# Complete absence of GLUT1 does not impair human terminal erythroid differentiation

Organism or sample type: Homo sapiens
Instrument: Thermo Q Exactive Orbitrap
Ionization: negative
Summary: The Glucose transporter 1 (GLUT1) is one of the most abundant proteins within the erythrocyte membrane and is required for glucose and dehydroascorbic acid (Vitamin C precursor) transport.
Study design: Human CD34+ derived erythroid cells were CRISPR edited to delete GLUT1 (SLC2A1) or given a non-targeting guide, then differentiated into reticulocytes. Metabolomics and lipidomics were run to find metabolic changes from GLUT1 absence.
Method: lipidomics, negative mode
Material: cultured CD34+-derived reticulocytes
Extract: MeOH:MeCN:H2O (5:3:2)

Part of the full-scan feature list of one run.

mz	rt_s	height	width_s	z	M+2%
283.1191	273	2.2e4	54	-	-
311.2231	273	1.9e4	9	-	-
219.8754	273	1.7e4	16	-	-
1099.2034	273	1.7e4	4	-	-
353.2000	273	1.6e4	3	-	-
179.9547	273	1.6e4	6	-	-
286.0001	273	3.5e4	67	-	-
289.1294	273	2.8e4	61	-	-
285.1710	273	1.9e4	37	-	-
317.1970	273	1.6e4	7	-	-
313.2023	273	1.4e4	5	-	-
231.1236	274	2.1e4	62	-	-
297.1346	274	2.0e4	34	-	-
594.1235	274	2.0e4	3	-	-
245.9836	274	1.8e4	12	-	-
153.1023	274	1.6e4	3	-	-
211.1700	274	1.5e4	17	-	-
167.0817	274	1.4e4	4	-	-
454.1722	274	2.5e4	58	-	-
453.3954	274	1.6e4	11	-	-
615.2974	274	1.6e4	5	-	-
153.0217	275	3.0e4	63	-	-
275.1504	275	2.4e4	63	-	-
401.1822	275	2.0e4	34	-	-
357.2285	275	1.8e4	17	-	-
225.1492	275	1.8e4	5	-	-
876.1465	275	1.6e4	3	-	-
229.1807	275	1.6e4	10	-	-
355.2128	275	1.5e4	6	-	-
127.8723	275	1.5e4	4	-	-
352.1237	275	1.3e4	8	-	-
331.1765	275	2.5e4	68	-	-
255.1602	275	2.2e4	36	-	-
369.1923	275	1.8e4	8	-	-
766.5393	275	1.5e4	4	-	-
172.0972	275	1.4e4	7	-	-
139.0060	276	1.3e5	70	-	-
157.0497	276	3.5e4	71	-	-
417.2132	276	2.9e4	66	-	-
375.2015	276	1.5e4	10	-	-
145.0860	276	1.5e4	8	-	-
220.9205	276	1.4e4	2	-	-
391.2863	276	4.2e4	70	-	-
299.1866	276	3.2e4	65	-	-
389.1824	276	2.8e4	61	-	-
340.2033	276	2.5e4	11	-	-
403.1979	276	2.2e4	53	-	-
355.2857	276	2.1e4	31	-	-
193.0863	276	1.7e4	6	-	-
465.4317	276	1.7e4	9	-	-
201.1490	276	1.6e4	7	-	-
311.1504	276	1.6e4	22	-	-
478.2531	277	1.2e5	78	-	-
375.1816	277	8.0e4	72	-	-
357.1923	277	3.1e4	71	-	-
255.1241	277	2.9e4	67	-	-
401.2184	277	2.5e4	58	-	-
317.0588	277	1.5e4	3	-	-
375.1665	277	2.0e4	26	-	-
213.9634	277	1.5e4	12	-	-
840.5765	277	1.5e4	6	-	-
399.2027	277	1.5e4	6	-	-
313.2386	277	2.7e4	60	-	-
445.2089	277	1.6e4	7	-	-
341.2333	278	2.2e4	56	-	-
221.0667	278	1.6e4	16	-	-
413.2184	278	2.0e4	22	-	-
534.3543	278	1.5e4	4	-	-
289.9993	278	1.4e4	5	-	-
335.0261	279	2.4e4	46	-	-
317.1245	279	2.0e4	48	-	-
551.0328	279	2.0e4	30	-	-
325.1662	279	1.8e4	2	-	-
649.0099	279	1.6e4	3	-	-
348.0719	279	1.5e4	3	-	-
327.2177	279	1.5e4	5	-	-
587.3406	279	1.4e4	4	-	-
353.1998	279	1.3e4	3	-	-
271.1917	280	2.5e4	58	-	-
347.1714	280	1.7e4	4	-	-
223.1449	280	1.5e4	5	-	-
264.9502	280	1.5e4	5	-	-
329.1244	280	1.7e4	5	-	-
399.2390	280	1.7e4	3	-	-
473.2393	280	1.5e4	7	-	-
766.5395	280	1.4e4	4	-	-
280.0243	281	2.9e4	65	-	-
245.1394	281	2.7e4	64	-	-
221.9709	281	2.5e4	66	-	-
355.1769	281	2.1e4	17	-	-
145.8644	281	4.2e4	22	-	-
221.0814	281	4.0e4	74	-	-
217.1078	281	3.4e4	77	-	-
315.1814	281	3.1e4	60	-	-
259.0824	281	2.1e4	34	-	-
155.1068	281	1.3e4	5	-	-
191.1072	281	1.2e4	4	-	-
257.9473	282	3.7e4	58	-	-
259.1552	282	2.5e4	74	-	-
1160.1687	282	2.0e4	9	-	-
223.9843	282	1.7e4	16	-	-
259.1186	282	3.8e4	79	-	-
374.0544	282	3.5e4	60	-	-
273.0982	282	2.7e4	63	-	-
144.8686	282	2.5e4	48	-	-
220.9203	282	2.0e4	3	-	-
347.0354	282	1.7e4	5	-	-
193.8535	282	9.2e4	57	-	-
244.9653	282	9.2e4	45	-	-
161.9127	282	7.8e4	73	-	-
173.8849	282	6.7e4	52	-	-
200.9042	282	6.5e4	54	-	-
197.9059	282	3.9e4	28	-	-
155.9101	282	3.8e4	16	-	-
249.8920	282	2.5e4	35	-	-
197.9297	282	2.3e4	4	-	-
261.0981	282	1.6e4	9	-	-
182.9293	283	1.5e5	10	-	-
211.9288	283	1.4e5	72	-	-
220.8727	283	7.6e4	46	-	-
184.9265	283	7.5e4	7	-	-
143.8675	283	7.0e4	58	-	-
145.8645	283	4.4e4	2	-	-
218.9217	283	3.8e4	43	-	-
214.9033	283	3.6e4	38	-	-
157.9073	283	3.1e4	50	-	-
147.8598	283	2.6e4	50	-	-
377.0860	283	2.4e4	4	-	-
179.9547	283	2.4e4	6	-	-
215.9016	283	2.2e4	29	-	-
195.8505	283	2.1e4	20	-	-
194.8771	283	1.9e4	8	-	-
249.8168	283	1.9e4	5	-	-
127.8724	283	1.7e4	7	-	-
219.9773	283	1.3e5	4	-	-
192.8557	283	1.0e5	67	-	-
195.9326	283	8.0e4	4	-	-
176.9802	283	5.9e4	4	-	-
204.9241	283	4.9e4	4	-	-
186.8862	283	4.2e4	4	-	-
213.9055	283	4.1e4	36	-	-
222.9517	283	3.9e4	32	-	-
178.9775	283	2.4e4	4	-	-
179.9020	283	2.3e4	2	-	-
169.8335	283	2.2e4	3	-	-
392.9653	283	1.9e4	3	-	-
194.8529	283	1.9e4	49	-	-
206.9213	283	1.7e4	2	-	-
235.8642	283	1.7e4	2	-	-
393.9627	283	1.4e4	2	-	-
210.9310	284	1.6e5	34	-	-
190.8586	284	1.5e5	65	-	-
174.8280	284	1.3e5	4	-	-
197.8517	284	9.2e4	4	-	-
212.9271	284	8.2e4	36	-	-
195.8547	284	7.4e4	4	-	-
144.8653	284	7.2e4	68	-	-
194.9551	284	5.9e4	4	-	-
146.8624	284	5.3e4	69	-	-
231.9434	284	4.5e4	5	-	-
213.9259	284	4.3e4	74	-	-
176.8255	284	4.2e4	4	-	-
244.8968	284	4.1e4	4	-	-
220.9957	284	4.0e4	4	-	-
199.8493	284	4.0e4	4	-	-
434.2188	284	3.9e4	11	-	-
203.9995	284	3.7e4	7	-	-
177.9049	284	3.4e4	3	-	-
132.8667	284	3.3e4	4	-	-
202.9869	284	2.9e4	4	-	-
171.8844	284	2.9e4	10	-	-
295.8202	284	2.8e4	2	-	-
190.9854	284	2.8e4	14	-	-
188.8831	284	2.5e4	42	-	-
320.8421	284	2.4e4	2	-	-
274.9621	284	2.2e4	2	-	-
211.9190	284	2.2e4	4	-	-
219.8752	284	2.1e4	3	-	-
322.8390	284	2.1e4	2	-	-
293.8232	284	2.1e4	2	-	-
262.8834	284	2.0e4	2	-	-
347.8610	284	1.9e4	2	-	-
134.8639	284	1.7e4	3	-	-
201.8476	284	1.7e4	2	-	-
186.8764	284	1.5e4	2	-	-
187.8743	284	1.3e4	2	-	-
299.0065	284	1.2e5	2	-	-
238.9688	284	8.6e4	4	-	-
317.9765	284	7.3e4	3	-	-
283.0290	284	6.9e4	3	-	-
237.9502	284	6.3e4	15	-	-
217.8779	284	6.3e4	8	-	-
341.1092	284	5.2e4	5	-	-
236.9919	284	4.6e4	4	-	-
271.9410	284	4.4e4	5	-	-
214.9237	284	3.2e4	8	-	-
337.2366	284	2.7e4	6	-	-
319.9536	284	2.0e4	2	-	-
301.9811	284	2.0e4	2	-	-
292.9347	284	1.8e4	2	-	-
